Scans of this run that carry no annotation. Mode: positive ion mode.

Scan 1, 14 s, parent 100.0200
# peak_mz | RA
58.954 | 502
58.998 | 999
59.955 | 31
59.999 | 62
77.009 | 880
78.009 | 52
82.014 | 925
83.014 | 48
95.019 | 177

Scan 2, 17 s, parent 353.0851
# peak_mz | RA
94.930 | 35
98.976 | 23
112.896 | 199
172.976 | 90
173.029 | 26
190.986 | 210
204.871 | 113
205.058 | 24
208.997 | 227
214.987 | 99
232.997 | 284
236.080 | 24
251.007 | 87
353.085 | 999

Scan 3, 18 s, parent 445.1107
# peak_mz | RA
94.930 | 226
202.891 | 458
204.889 | 999
208.970 | 115
212.852 | 368
214.849 | 789
225.002 | 93
226.981 | 110
248.896 | 284
270.970 | 325
308.900 | 348
340.976 | 110
426.977 | 143
445.110 | 505

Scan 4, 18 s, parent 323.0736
# peak_mz | RA
94.930 | 133
112.896 | 73
143.019 | 97
144.102 | 21
149.012 | 16
161.031 | 16
202.891 | 46
203.040 | 53
206.886 | 61
218.886 | 23
248.896 | 276
250.920 | 13
306.120 | 16
323.074 | 999

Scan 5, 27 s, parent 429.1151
# peak_mz | RA
70.065 | 103
92.018 | 111
136.062 | 999
205.048 | 169
229.923 | 105
258.303 | 106
267.084 | 492
298.113 | 108
325.050 | 107

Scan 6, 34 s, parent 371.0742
# peak_mz | RA
54.000 | 42
56.971 | 50
83.050 | 51
162.055 | 82
205.047 | 230
222.045 | 54
266.076 | 86
339.104 | 83
371.074 | 999

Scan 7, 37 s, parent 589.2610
# peak_mz | RA
145.029 | 110
177.055 | 999
178.058 | 52
505.219 | 150
535.229 | 25

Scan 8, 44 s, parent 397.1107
# peak_mz | RA
177.055 | 206
234.113 | 857
235.115 | 242
397.111 | 999

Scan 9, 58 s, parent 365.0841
# peak_mz | RA
55.931 | 26
69.966 | 32
84.081 | 37
102.095 | 29
142.925 | 39
185.027 | 38
185.041 | 281
203.053 | 999
231.261 | 36
231.282 | 42
293.274 | 34
365.089 | 859

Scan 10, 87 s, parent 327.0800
# peak_mz | RA
92.033 | 37
100.019 | 43
134.047 | 316
163.039 | 239
164.043 | 321
247.119 | 999
316.101 | 43

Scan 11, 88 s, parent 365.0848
# peak_mz | RA
60.039 | 18
185.042 | 133
203.052 | 218
357.243 | 19
365.080 | 999

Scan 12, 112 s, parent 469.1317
# peak_mz | RA
53.008 | 24
177.054 | 107
201.896 | 27
321.943 | 29
469.132 | 999

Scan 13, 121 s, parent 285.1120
# peak_mz | RA
64.930 | 50
69.026 | 49
73.972 | 61
93.952 | 55
97.880 | 55
161.060 | 290
163.039 | 582
167.070 | 56
221.060 | 105
225.091 | 635
253.086 | 999
285.109 | 602

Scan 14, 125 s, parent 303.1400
# peak_mz | RA
137.060 | 52
151.076 | 55
163.075 | 58
167.070 | 46
181.049 | 67
183.081 | 52
195.092 | 828
209.081 | 52
211.074 | 154
243.101 | 46
271.096 | 196
285.123 | 999
286.125 | 50
286.889 | 44

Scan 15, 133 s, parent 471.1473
# peak_mz | RA
139.168 | 36
147.044 | 60
266.249 | 43
471.148 | 999

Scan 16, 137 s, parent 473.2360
# peak_mz | RA
59.959 | 15
84.020 | 19
246.241 | 18
282.040 | 21
316.164 | 78
337.723 | 24
443.227 | 126
473.237 | 999

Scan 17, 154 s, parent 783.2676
# peak_mz | RA
82.922 | 59
113.021 | 64
118.857 | 56
134.071 | 62
140.068 | 95
177.055 | 85
185.042 | 117
205.047 | 238
232.071 | 642
233.077 | 389
275.735 | 63
395.132 | 999
395.350 | 62
542.970 | 72

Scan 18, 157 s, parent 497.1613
# peak_mz | RA
127.933 | 42
135.169 | 47
147.132 | 46
153.055 | 59
177.054 | 104
191.070 | 88
202.175 | 54
209.081 | 183
210.084 | 71
265.042 | 60
277.048 | 45
295.059 | 303
323.055 | 376
497.164 | 999

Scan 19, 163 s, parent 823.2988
# peak_mz | RA
113.021 | 73
140.068 | 222
141.052 | 79
159.042 | 897
169.047 | 253
185.042 | 339
187.058 | 109
215.068 | 999
315.103 | 116
331.099 | 90
434.484 | 62
515.187 | 127
687.111 | 66
823.294 | 288

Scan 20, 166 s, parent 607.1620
# peak_mz | RA
112.908 | 27
117.033 | 28
121.029 | 39
145.028 | 241
163.039 | 45
177.054 | 999
178.059 | 31
181.049 | 643
209.080 | 27
210.010 | 28
265.154 | 121
558.068 | 32
607.164 | 60

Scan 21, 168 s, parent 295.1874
# peak_mz | RA
81.034 | 68
146.031 | 29
147.044 | 29
151.039 | 84
163.039 | 20
175.038 | 25
177.054 | 84
178.058 | 141
205.050 | 175
207.064 | 19
249.054 | 60
249.077 | 29
263.080 | 73
295.187 | 999

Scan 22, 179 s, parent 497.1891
# peak_mz | RA
273.121 | 23
287.136 | 677
288.139 | 48
315.130 | 20
345.142 | 87
479.176 | 39
497.189 | 999

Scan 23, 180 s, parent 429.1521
# peak_mz | RA
137.060 | 55
147.044 | 50
161.060 | 89
162.067 | 65
177.055 | 57
202.060 | 221
231.065 | 24
249.091 | 53
277.085 | 170
305.079 | 72
309.112 | 111
337.107 | 130
397.128 | 178
429.152 | 999

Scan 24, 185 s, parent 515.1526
# peak_mz | RA
137.060 | 89
149.060 | 95
151.038 | 159
177.054 | 309
187.037 | 89
201.053 | 82
205.048 | 74
213.052 | 41
271.097 | 31
305.063 | 45
320.086 | 999
321.094 | 171
323.053 | 38
515.152 | 650

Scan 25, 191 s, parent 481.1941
# peak_mz | RA
137.060 | 82
177.055 | 9
287.136 | 366
288.140 | 25
313.115 | 17
329.147 | 116
330.150 | 12
463.184 | 11
481.194 | 999

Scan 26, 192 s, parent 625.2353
# peak_mz | RA
151.039 | 65
175.036 | 494
176.040 | 20
317.066 | 60
428.145 | 51
463.184 | 999
464.187 | 142
625.235 | 477

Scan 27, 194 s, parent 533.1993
# peak_mz | RA
137.060 | 100
145.028 | 37
162.055 | 73
163.039 | 999
164.042 | 267
167.071 | 55
181.050 | 31
205.047 | 611
206.050 | 36
218.055 | 75
232.070 | 200
293.099 | 513
307.115 | 487
533.199 | 541

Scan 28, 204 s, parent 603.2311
# peak_mz | RA
177.055 | 127
244.096 | 43
287.136 | 999
288.140 | 53
450.174 | 34
451.184 | 175
603.231 | 323

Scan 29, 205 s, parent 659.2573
# peak_mz | RA
56.953 | 24
106.001 | 28
145.028 | 50
177.055 | 369
178.059 | 53
180.968 | 33
213.128 | 46
294.084 | 34
354.154 | 49
489.096 | 39
659.258 | 999

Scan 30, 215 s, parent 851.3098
# peak_mz | RA
63.005 | 45
105.857 | 56
137.060 | 64
139.943 | 55
175.037 | 999
177.054 | 129
205.047 | 533
471.162 | 116
545.420 | 66
582.523 | 83
728.330 | 63

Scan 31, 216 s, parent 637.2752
# peak_mz | RA
137.059 | 87
145.028 | 276
147.044 | 999
151.039 | 82
163.039 | 70
177.055 | 603
205.047 | 763
232.070 | 56
265.154 | 71
335.092 | 197
351.991 | 47
367.117 | 265
458.036 | 51
465.359 | 62

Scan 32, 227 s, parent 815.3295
# peak_mz | RA
97.028 | 91
137.059 | 69
145.028 | 271
147.044 | 224
177.054 | 999
186.854 | 65
265.154 | 124
331.082 | 749
353.102 | 112
365.099 | 84
463.183 | 506
478.701 | 67
638.758 | 74
781.548 | 65

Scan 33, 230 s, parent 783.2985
# peak_mz | RA
100.137 | 23
145.028 | 279
147.044 | 40
177.055 | 999
178.058 | 32
181.049 | 605
182.052 | 27
265.155 | 260
307.680 | 29
441.202 | 94
459.266 | 27
484.796 | 22
685.270 | 24
744.006 | 27

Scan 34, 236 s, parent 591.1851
# peak_mz | RA
104.107 | 258
119.049 | 91
137.059 | 72
147.044 | 926
148.048 | 382
151.039 | 82
177.055 | 72
221.080 | 79
222.084 | 165
323.089 | 81
324.093 | 89
358.729 | 48
376.300 | 50
591.184 | 999

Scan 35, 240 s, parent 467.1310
# peak_mz | RA
72.960 | 15
136.167 | 18
147.906 | 17
155.125 | 17
177.055 | 30
178.058 | 20
467.131 | 999

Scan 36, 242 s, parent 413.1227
# peak_mz | RA
121.028 | 34
147.044 | 169
151.039 | 999
152.042 | 37
177.054 | 115
178.058 | 59
263.091 | 110
413.122 | 66

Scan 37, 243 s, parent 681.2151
# peak_mz | RA
108.002 | 48
137.060 | 52
145.028 | 77
147.044 | 447
175.817 | 42
177.054 | 383
205.047 | 999
211.831 | 42
221.079 | 48
259.095 | 86
323.091 | 51
434.844 | 41
510.138 | 48
519.236 | 51

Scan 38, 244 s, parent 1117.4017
# peak_mz | RA
145.028 | 163
177.055 | 999
178.058 | 45
248.128 | 32
265.154 | 198
291.133 | 24
321.097 | 24
441.202 | 113

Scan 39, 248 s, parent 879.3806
# peak_mz | RA
72.081 | 30
145.028 | 226
177.054 | 999
178.058 | 58
201.054 | 35
248.128 | 54
291.065 | 72
323.091 | 303
324.094 | 27
411.191 | 73
422.159 | 42
439.186 | 198
440.189 | 26
615.234 | 33

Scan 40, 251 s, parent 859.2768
# peak_mz | RA
77.084 | 27
126.991 | 33
147.044 | 200
149.134 | 35
177.054 | 129
205.047 | 999
206.050 | 63
369.062 | 34

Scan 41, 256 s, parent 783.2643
# peak_mz | RA
99.078 | 41
140.068 | 203
147.044 | 165
177.054 | 98
232.071 | 999
233.078 | 68
324.096 | 85
355.116 | 329
377.101 | 45
432.328 | 54
451.136 | 226
526.707 | 41
593.809 | 46
615.500 | 45

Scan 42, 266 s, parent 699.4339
# peak_mz | RA
229.075 | 95
247.085 | 44
251.095 | 28
269.106 | 163
287.115 | 25
333.173 | 79
351.184 | 124
369.195 | 999
370.198 | 101
387.205 | 149

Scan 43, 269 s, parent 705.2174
# peak_mz | RA
137.059 | 209
145.029 | 159
147.044 | 201
151.038 | 58
177.055 | 527
178.057 | 197
278.094 | 69
309.071 | 57
309.110 | 61
310.119 | 262
315.051 | 126
327.122 | 383
328.129 | 439
331.081 | 999

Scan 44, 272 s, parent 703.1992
# peak_mz | RA
137.060 | 67
145.028 | 216
147.044 | 117
177.055 | 999
181.050 | 480
221.080 | 70
243.062 | 76
308.069 | 210
325.107 | 356
351.086 | 224
414.782 | 68
422.160 | 71
439.186 | 271
703.205 | 113

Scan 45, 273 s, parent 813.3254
# peak_mz | RA
119.049 | 42
145.028 | 200
147.044 | 999
173.060 | 31
175.038 | 109
177.054 | 666
191.069 | 29
192.079 | 28
213.055 | 71
251.092 | 30
265.153 | 28
323.094 | 37
335.091 | 147
367.116 | 89

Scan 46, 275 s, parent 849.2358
# peak_mz | RA
119.049 | 33
147.044 | 999
165.055 | 27
177.054 | 35
221.081 | 638
222.085 | 26
243.063 | 157
261.072 | 72
629.156 | 22

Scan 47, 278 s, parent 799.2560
# peak_mz | RA
147.044 | 100
167.071 | 145
175.037 | 38
177.055 | 39
181.050 | 35
204.039 | 73
205.047 | 999
206.050 | 32
232.070 | 76
635.206 | 40

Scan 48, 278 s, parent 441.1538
# peak_mz | RA
145.028 | 263
147.044 | 68
151.076 | 66
177.055 | 999
178.058 | 82
265.155 | 234
303.100 | 38
319.096 | 47
321.112 | 48
322.119 | 62
334.121 | 48
352.130 | 169
367.118 | 48
405.132 | 54

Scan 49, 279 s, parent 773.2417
# peak_mz | RA
57.961 | 34
98.131 | 34
131.049 | 61
145.028 | 56
147.044 | 306
175.036 | 55
177.054 | 271
178.058 | 49
189.052 | 54
204.040 | 63
205.047 | 999
220.767 | 44
223.904 | 38
232.070 | 67

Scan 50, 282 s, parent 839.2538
# peak_mz | RA
119.049 | 36
120.057 | 96
121.088 | 28
145.028 | 398
147.044 | 999
150.068 | 42
177.054 | 897
221.081 | 254
251.091 | 255
291.066 | 51
323.091 | 476
397.128 | 46
660.847 | 31
768.413 | 30

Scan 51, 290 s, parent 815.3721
# peak_mz | RA
72.081 | 23
137.059 | 26
145.028 | 223
147.044 | 259
148.048 | 57
177.055 | 999
178.057 | 32
205.046 | 35
213.127 | 537
265.155 | 365
291.133 | 23
441.202 | 125

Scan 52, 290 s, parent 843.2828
# peak_mz | RA
147.044 | 280
175.037 | 300
177.054 | 32
204.039 | 35
205.047 | 999
206.050 | 34
221.081 | 91
231.062 | 36
232.070 | 454
245.077 | 34
259.095 | 31
395.110 | 125
457.150 | 29
471.163 | 204

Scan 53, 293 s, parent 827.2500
# peak_mz | RA
70.941 | 56
82.110 | 60
87.949 | 63
133.896 | 73
147.044 | 999
169.195 | 67
205.046 | 650
213.133 | 68
221.080 | 267
286.331 | 78
349.074 | 85
575.835 | 83
630.976 | 81

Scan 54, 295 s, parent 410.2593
# peak_mz | RA
119.049 | 14
147.044 | 125
163.039 | 46
177.054 | 29
229.075 | 54
241.113 | 17
269.106 | 71
309.283 | 13
333.169 | 17
351.182 | 25
369.195 | 321
370.197 | 56
387.204 | 139
410.259 | 999

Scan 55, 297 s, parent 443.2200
# peak_mz | RA
88.005 | 33
93.069 | 38
145.028 | 38
177.054 | 258
178.058 | 180
179.059 | 37
249.027 | 41
321.167 | 64
407.241 | 999
408.243 | 142
443.216 | 336

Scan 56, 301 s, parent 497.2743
# peak_mz | RA
147.044 | 259
171.828 | 66
331.082 | 248
335.218 | 972
497.272 | 999

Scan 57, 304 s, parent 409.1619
# peak_mz | RA
289.105 | 9
409.162 | 999

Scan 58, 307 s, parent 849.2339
# peak_mz | RA
147.044 | 999
148.047 | 63
221.080 | 797
243.063 | 560
351.084 | 66
389.905 | 64
401.694 | 64
466.652 | 67
493.474 | 66
526.608 | 76
612.011 | 65
732.395 | 73
746.548 | 68
803.601 | 68

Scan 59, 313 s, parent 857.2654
# peak_mz | RA
65.066 | 24
145.028 | 283
147.044 | 834
148.048 | 27
177.055 | 999
213.811 | 27
221.080 | 339
251.092 | 52
273.281 | 32
308.066 | 146
351.085 | 141
694.628 | 32

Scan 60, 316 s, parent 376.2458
# peak_mz | RA
50.960 | 37
81.033 | 50
213.127 | 103
215.143 | 106
260.206 | 61
376.246 | 999

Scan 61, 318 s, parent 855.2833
# peak_mz | RA
103.054 | 143
119.049 | 29
131.049 | 999
132.052 | 25
133.065 | 51
147.044 | 484
161.059 | 98
163.076 | 197
175.036 | 82
179.070 | 52
189.052 | 77
205.047 | 63
207.065 | 239
351.124 | 23

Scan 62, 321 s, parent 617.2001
# peak_mz | RA
105.070 | 188
119.049 | 22
133.065 | 344
147.044 | 135
161.060 | 999
162.064 | 20
179.070 | 61
184.049 | 86
185.056 | 27
191.070 | 185
193.086 | 296
201.052 | 25
215.068 | 204
453.151 | 27

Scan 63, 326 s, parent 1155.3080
# peak_mz | RA
119.049 | 116
147.044 | 999
148.047 | 23
221.081 | 141
315.086 | 41
365.065 | 44

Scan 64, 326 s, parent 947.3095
# peak_mz | RA
91.054 | 45
105.070 | 204
119.049 | 59
133.065 | 354
147.044 | 348
161.060 | 999
162.063 | 39
175.036 | 81
179.071 | 54
189.052 | 57
191.070 | 160
193.086 | 207
205.047 | 172
207.065 | 261

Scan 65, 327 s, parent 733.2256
# peak_mz | RA
105.070 | 69
133.065 | 413
147.044 | 57
161.060 | 999
175.038 | 37
184.050 | 157
185.056 | 49
193.086 | 424
215.067 | 447
223.060 | 69
235.984 | 35
377.100 | 190
443.373 | 44
561.676 | 35

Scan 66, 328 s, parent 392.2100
# peak_mz | RA
56.965 | 37
164.140 | 41
211.063 | 65
213.079 | 439
229.074 | 763
231.090 | 293
243.090 | 359
247.085 | 281
261.100 | 150
303.290 | 40
333.172 | 313
351.184 | 999
352.187 | 45
369.195 | 970

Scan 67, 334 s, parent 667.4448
# peak_mz | RA
168.077 | 25
241.111 | 393
242.115 | 32
259.122 | 240
260.122 | 30
353.200 | 999
354.204 | 126
371.211 | 544
372.214 | 46
394.227 | 45

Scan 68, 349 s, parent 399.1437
# peak_mz | RA
131.049 | 43
147.044 | 360
161.060 | 60
176.084 | 161
177.055 | 32
181.050 | 47
189.091 | 40
191.071 | 65
207.065 | 235
253.831 | 39
362.267 | 999
363.271 | 327
367.119 | 161
399.143 | 46

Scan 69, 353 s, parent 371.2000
# peak_mz | RA
90.864 | 31
119.049 | 56
138.971 | 39
147.044 | 435
162.988 | 32
181.049 | 129
193.032 | 39
335.218 | 999
336.223 | 69
371.196 | 888

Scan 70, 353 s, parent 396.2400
# peak_mz | RA
93.985 | 128
110.883 | 114
148.844 | 119
264.729 | 123
355.216 | 702
373.225 | 999
379.237 | 176

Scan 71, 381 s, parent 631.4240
# peak_mz | RA
317.178 | 473
318.182 | 38
335.189 | 999
336.192 | 82
353.200 | 207
354.204 | 26
358.206 | 47

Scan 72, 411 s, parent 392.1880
# peak_mz | RA
237.057 | 35
255.068 | 37
321.150 | 135
333.151 | 22
339.160 | 23
349.146 | 59
351.161 | 999
352.165 | 94
369.171 | 107

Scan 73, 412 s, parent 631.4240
# peak_mz | RA
111.095 | 33
140.825 | 32
149.137 | 35
213.080 | 197
229.074 | 39
231.090 | 207
271.776 | 38
317.179 | 162
335.189 | 999
336.192 | 48
353.200 | 814
354.205 | 53

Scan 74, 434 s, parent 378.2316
# peak_mz | RA
152.998 | 40
200.902 | 39
207.090 | 37
213.080 | 273
225.856 | 46
229.075 | 157
231.090 | 219
296.783 | 40
299.777 | 38
319.195 | 88
337.204 | 661
355.216 | 999
356.222 | 57
373.228 | 82

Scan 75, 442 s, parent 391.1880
# peak_mz | RA
74.025 | 51
89.060 | 113
154.851 | 62
208.831 | 63
217.231 | 72
229.770 | 61
274.882 | 66
299.802 | 62
316.666 | 56
391.188 | 999

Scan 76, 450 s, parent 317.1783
# peak_mz | RA
53.481 | 24
53.605 | 25
56.965 | 49
58.533 | 21
60.418 | 26
63.510 | 31
66.418 | 25
71.549 | 22
79.457 | 28
105.332 | 27
220.402 | 30
317.178 | 999

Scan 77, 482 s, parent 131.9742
# peak_mz | RA
62.929 | 29
72.937 | 66
87.004 | 115
88.004 | 999
89.002 | 403
90.903 | 141
91.054 | 45
97.010 | 574
98.007 | 295
113.964 | 114
115.964 | 231
117.960 | 75
121.966 | 25
131.974 | 48

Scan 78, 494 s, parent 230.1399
# peak_mz | RA
71.004 | 66
74.031 | 68
83.036 | 80
100.986 | 71
148.087 | 134
174.931 | 73
175.006 | 75
189.113 | 77
230.142 | 999

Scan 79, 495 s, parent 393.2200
# peak_mz | RA
72.938 | 20
307.133 | 127
309.151 | 201
311.167 | 193
327.161 | 141
329.177 | 999
330.180 | 60
347.188 | 340
348.190 | 25
352.191 | 45

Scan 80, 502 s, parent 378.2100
# peak_mz | RA
72.937 | 36
90.947 | 27
107.086 | 32
161.096 | 68
179.107 | 153
333.150 | 117
335.166 | 576
336.181 | 24
337.182 | 999
338.186 | 63
353.178 | 77
355.193 | 883
356.195 | 72
378.209 | 67

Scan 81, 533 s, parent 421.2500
# peak_mz | RA
212.802 | 73
270.298 | 70
337.184 | 134
339.199 | 133
340.369 | 74
357.208 | 999
358.215 | 90
375.218 | 405
402.211 | 91

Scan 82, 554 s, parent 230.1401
# peak_mz | RA
91.064 | 43
101.893 | 48
108.994 | 47
121.903 | 43
148.087 | 102
149.082 | 64
188.093 | 59
230.142 | 999

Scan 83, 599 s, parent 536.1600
# peak_mz | RA
73.047 | 116
91.057 | 252
149.045 | 145
167.055 | 427
223.064 | 45
225.042 | 56
239.095 | 82
281.050 | 114
283.031 | 64
299.061 | 999
300.061 | 125
344.976 | 115
359.027 | 55
415.038 | 87

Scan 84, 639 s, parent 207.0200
# peak_mz | RA
115.964 | 999
116.972 | 76
133.975 | 305
156.991 | 42
165.113 | 41
165.991 | 73
184.002 | 106

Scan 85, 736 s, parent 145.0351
# peak_mz | RA
62.929 | 89
78.997 | 26
84.960 | 194
97.008 | 83
99.044 | 52
102.970 | 43
103.955 | 37
104.008 | 23
121.966 | 406
122.019 | 999
145.035 | 28

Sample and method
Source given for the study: C57BL/6N
MS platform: Q Exactive
Preparation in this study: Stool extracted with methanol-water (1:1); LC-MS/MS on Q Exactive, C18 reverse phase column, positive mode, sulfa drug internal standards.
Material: rodent bedding
Time: necropsy
Extract: methanol-water (1:1)
Method: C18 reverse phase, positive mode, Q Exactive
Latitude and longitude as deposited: 42.06 N, 87.67 W
Dataset: ONR Primary - Stool
Keywords: sleep, GNPS, ONR, Stool, Metabolomics
